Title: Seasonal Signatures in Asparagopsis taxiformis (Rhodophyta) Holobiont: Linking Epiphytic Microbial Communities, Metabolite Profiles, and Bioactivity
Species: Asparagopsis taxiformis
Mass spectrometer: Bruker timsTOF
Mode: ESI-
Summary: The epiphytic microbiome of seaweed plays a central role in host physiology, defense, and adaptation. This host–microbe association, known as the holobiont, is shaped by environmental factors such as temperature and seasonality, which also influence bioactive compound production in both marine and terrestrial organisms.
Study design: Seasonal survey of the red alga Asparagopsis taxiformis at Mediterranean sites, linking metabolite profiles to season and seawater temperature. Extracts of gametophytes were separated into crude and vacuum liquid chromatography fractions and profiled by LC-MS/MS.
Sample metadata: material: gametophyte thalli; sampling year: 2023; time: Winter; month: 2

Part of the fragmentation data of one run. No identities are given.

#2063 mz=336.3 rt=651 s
336.3 , 100.0

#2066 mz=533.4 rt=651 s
126.9 , 1.5
279.8 , 1.1
473.4 , 100.0
473.4 , 1.5
474.4 , 35.3
475.4 , 8.0
533.4 , 6.5

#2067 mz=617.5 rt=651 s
116.9 , 17.7
126.9 , 6.7
363.2 , 77.9
364.2 , 25.9
365.2 , 6.8
531.4 , 98.8
532.4 , 44.7
533.4 , 12.9
601.5 , 100.0
602.5 , 39.5
617.5 , 40.4

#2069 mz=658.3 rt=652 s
126.9 , 100.0
190.0 , 62.1
283.0 , 50.6
307.1 , 55.2
312.3 , 70.1
534.3 , 63.2
578.3 , 52.9
595.3 , 47.1
611.3 , 93.1
658.4 , 58.6

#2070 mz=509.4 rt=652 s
363.2 , 62.4
407.4 , 52.7
433.3 , 48.4
509.3 , 100.0

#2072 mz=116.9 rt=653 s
100.9 , 37.4
116.9 , 100.0

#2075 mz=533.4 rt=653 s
126.9 , 1.2
219.1 , 1.8
387.3 , 2.0
473.4 , 100.0
474.3 , 1.4
474.4 , 43.6
475.4 , 6.8
533.4 , 6.4

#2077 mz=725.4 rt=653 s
126.9 , 16.8
399.1 , 16.3
677.4 , 10.2
678.5 , 21.3
680.6 , 49.2
681.6 , 10.8
695.4 , 84.8
725.4 , 100.0

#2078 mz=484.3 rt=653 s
126.9 , 100.0

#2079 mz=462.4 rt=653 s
112.0 , 98.3
124.0 , 28.7
131.0 , 10.4
166.1 , 92.6
184.1 , 98.1
185.1 , 11.5
462.4 , 100.0

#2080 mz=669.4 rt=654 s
116.9 , 100.0
299.2 , 17.6
523.1 , 16.7
533.4 , 39.2
593.3 , 20.7
611.3 , 50.7
637.4 , 43.2
669.4 , 99.6

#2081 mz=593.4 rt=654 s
116.9 , 22.3
117.9 , 8.2
161.1 , 77.7
533.4 , 100.0
534.4 , 49.2
535.3 , 21.1

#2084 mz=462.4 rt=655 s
112.0 , 67.1
124.0 , 17.6
140.1 , 11.4
166.1 , 100.0
184.1 , 81.5
185.1 , 14.6
462.4 , 99.5

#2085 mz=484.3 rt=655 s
171.0 , 86.0
482.7 , 100.0

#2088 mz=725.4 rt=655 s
126.9 , 14.2
302.2 , 10.6
607.4 , 11.9
664.6 , 10.1
680.6 , 55.0
681.6 , 17.8
693.4 , 18.9
695.4 , 29.5
725.4 , 20.2
725.4 , 100.0

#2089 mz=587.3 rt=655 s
113.0 , 40.1
113.0 , 18.8
114.9 , 20.3
255.2 , 41.1
533.4 , 100.0
534.4 , 50.2

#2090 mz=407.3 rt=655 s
309.0 , 40.8
389.3 , 100.0
390.3 , 76.5
407.3 , 91.8

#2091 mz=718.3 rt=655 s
312.3 , 100.0
313.3 , 18.2
578.3 , 1.7
579.3 , 1.2
598.3 , 1.0

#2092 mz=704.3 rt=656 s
116.9 , 2.1
126.9 , 2.6
228.8 , 2.1
312.3 , 38.3
313.3 , 9.8
641.6 , 20.1
642.6 , 100.0
642.6 , 2.2
643.6 , 36.5
644.2 , 2.4
644.6 , 10.5
645.6 , 3.2

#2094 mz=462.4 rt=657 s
112.0 , 35.8
140.1 , 11.1
166.1 , 100.0
184.1 , 19.4
184.1 , 58.6
462.4 , 90.8

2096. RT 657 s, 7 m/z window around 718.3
312.3 , 100.0
313.3 , 21.3
314.3 , 2.9
423.0 , 7.9
424.0 , 1.1
578.3 , 1.8
598.3 , 2.9
716.6 , 1.3
718.3 , 10.9
719.3 , 2.4

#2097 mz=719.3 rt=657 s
283.0 , 1.1
312.3 , 100.0
313.3 , 23.3
314.3 , 3.1
578.3 , 2.5

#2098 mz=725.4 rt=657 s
126.9 , 22.3
678.4 , 14.6
680.6 , 45.2
681.6 , 37.3
690.3 , 12.1
695.4 , 19.1
723.4 , 31.5
725.4 , 100.0

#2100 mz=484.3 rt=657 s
312.3 , 100.0

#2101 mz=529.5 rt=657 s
126.9 , 13.7
468.2 , 15.7
529.5 , 100.0

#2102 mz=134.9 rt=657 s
134.9 , 100.0

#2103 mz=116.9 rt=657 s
100.9 , 44.4
116.9 , 100.0

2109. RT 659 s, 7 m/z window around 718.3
312.3 , 100.0
313.3 , 19.8
314.3 , 2.7
323.0 , 1.1
423.0 , 7.8
578.3 , 1.9
579.3 , 1.2
598.3 , 2.2
717.6 , 1.0
718.3 , 11.8
719.3 , 2.9

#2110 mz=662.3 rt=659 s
126.9 , 18.5
312.3 , 29.7
363.2 , 74.9
389.1 , 11.5
531.4 , 48.5
532.4 , 21.2
601.5 , 53.3
602.5 , 13.6
617.2 , 13.0
617.5 , 100.0
618.5 , 41.8

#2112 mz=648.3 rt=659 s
116.9 , 100.0

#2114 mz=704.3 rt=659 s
126.9 , 6.7
312.3 , 32.2
313.1 , 3.5
579.3 , 3.8
641.6 , 16.1
642.6 , 100.0
643.6 , 67.7
644.6 , 16.6
645.6 , 5.7

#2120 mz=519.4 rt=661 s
219.1 , 5.9
329.3 , 5.8
473.4 , 100.0
474.4 , 46.4
475.4 , 13.6

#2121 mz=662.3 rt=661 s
126.9 , 13.6
134.9 , 12.2
363.2 , 30.8
531.4 , 46.7
532.4 , 12.6
560.3 , 8.5
601.5 , 50.3
602.5 , 17.0
617.5 , 100.0
618.5 , 37.0

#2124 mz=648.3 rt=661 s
116.9 , 100.0

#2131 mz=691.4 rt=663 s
172.8 , 44.8
216.8 , 15.9
281.3 , 16.3
284.3 , 16.7
329.3 , 17.2
643.6 , 20.1
643.6 , 36.4
691.4 , 100.0

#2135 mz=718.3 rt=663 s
312.3 , 100.0
313.3 , 18.5
314.3 , 1.8
343.0 , 1.1
423.0 , 1.5
578.3 , 3.8
716.6 , 1.1
718.6 , 1.6

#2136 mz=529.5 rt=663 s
527.4 , 14.0
529.5 , 100.0

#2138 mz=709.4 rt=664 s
126.9 , 14.5
158.9 , 5.7
262.8 , 7.5
662.6 , 6.0
677.4 , 100.0
678.4 , 53.0
679.4 , 6.0
709.4 , 6.1

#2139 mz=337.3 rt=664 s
336.3 , 9.2
337.3 , 100.0

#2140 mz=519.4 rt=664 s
219.1 , 8.9
329.3 , 12.1
473.4 , 100.0
474.4 , 38.0
475.4 , 8.9

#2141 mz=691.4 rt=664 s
113.0 , 23.7
126.9 , 28.0
137.9 , 22.6
172.8 , 30.6
216.8 , 51.1
643.6 , 24.7
644.6 , 21.5
645.5 , 23.7
645.6 , 26.3
663.4 , 22.0
691.4 , 100.0

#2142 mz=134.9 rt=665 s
134.9 , 100.0

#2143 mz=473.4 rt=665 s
142.9 , 6.5
219.1 , 13.2
367.6 , 6.3
387.3 , 18.3
388.3 , 6.2
457.4 , 6.5
458.4 , 4.5
473.3 , 6.5
473.4 , 100.0

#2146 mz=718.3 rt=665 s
255.9 , 1.3
282.3 , 1.2
312.3 , 100.0
312.6 , 1.2
313.3 , 22.7
313.3 , 1.2
314.3 , 1.5
328.3 , 1.7
514.3 , 2.1
534.3 , 1.4
578.3 , 2.4
598.3 , 1.3
623.5 , 1.3
680.6 , 1.5
701.5 , 1.2
702.5 , 1.1
716.6 , 2.2
718.6 , 3.5

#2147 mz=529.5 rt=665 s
380.4 , 4.3
529.5 , 100.0
529.5 , 6.6

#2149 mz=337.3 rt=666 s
336.3 , 5.9
337.3 , 100.0

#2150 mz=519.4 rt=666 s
473.2 , 9.0
473.4 , 100.0
474.4 , 40.7
475.4 , 9.5

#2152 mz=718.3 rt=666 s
163.0 , 1.5
312.3 , 100.0
313.3 , 16.5
314.3 , 1.7
543.3 , 1.4
623.5 , 1.5
680.6 , 1.5
681.6 , 1.6
716.6 , 1.4
716.6 , 2.1
718.6 , 2.1

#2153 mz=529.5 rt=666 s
456.3 , 4.0
529.5 , 100.0

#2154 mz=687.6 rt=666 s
126.9 , 10.3
134.9 , 10.1
136.9 , 10.1
245.5 , 8.3
324.3 , 17.4
641.6 , 100.0
642.6 , 84.2
643.6 , 16.5

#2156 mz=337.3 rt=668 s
165.0 , 6.3
241.2 , 7.8
337.3 , 100.0

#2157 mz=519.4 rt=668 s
161.1 , 6.5
473.4 , 100.0
474.4 , 41.9
475.4 , 5.6

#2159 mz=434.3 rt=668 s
312.3 , 100.0
313.3 , 64.4
337.3 , 72.9

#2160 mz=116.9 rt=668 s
100.9 , 37.0
116.9 , 100.0

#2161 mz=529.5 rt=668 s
267.3 , 3.5
529.5 , 100.0

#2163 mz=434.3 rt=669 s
126.9 , 30.9
312.3 , 39.0
337.3 , 100.0
338.3 , 44.1

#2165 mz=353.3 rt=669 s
126.9 , 26.3
353.3 , 100.0

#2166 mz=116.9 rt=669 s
100.9 , 34.8
116.9 , 100.0

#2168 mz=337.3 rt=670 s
336.3 , 13.0
337.3 , 100.0

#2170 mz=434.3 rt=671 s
139.0 , 34.8
312.3 , 90.4
337.3 , 100.0

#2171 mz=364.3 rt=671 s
219.1 , 23.5
305.2 , 100.0
306.2 , 21.9
319.3 , 10.8
364.3 , 62.5

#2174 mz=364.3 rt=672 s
289.2 , 28.5
305.2 , 100.0
306.2 , 14.1
364.3 , 36.4

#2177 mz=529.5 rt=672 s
529.5 , 100.0
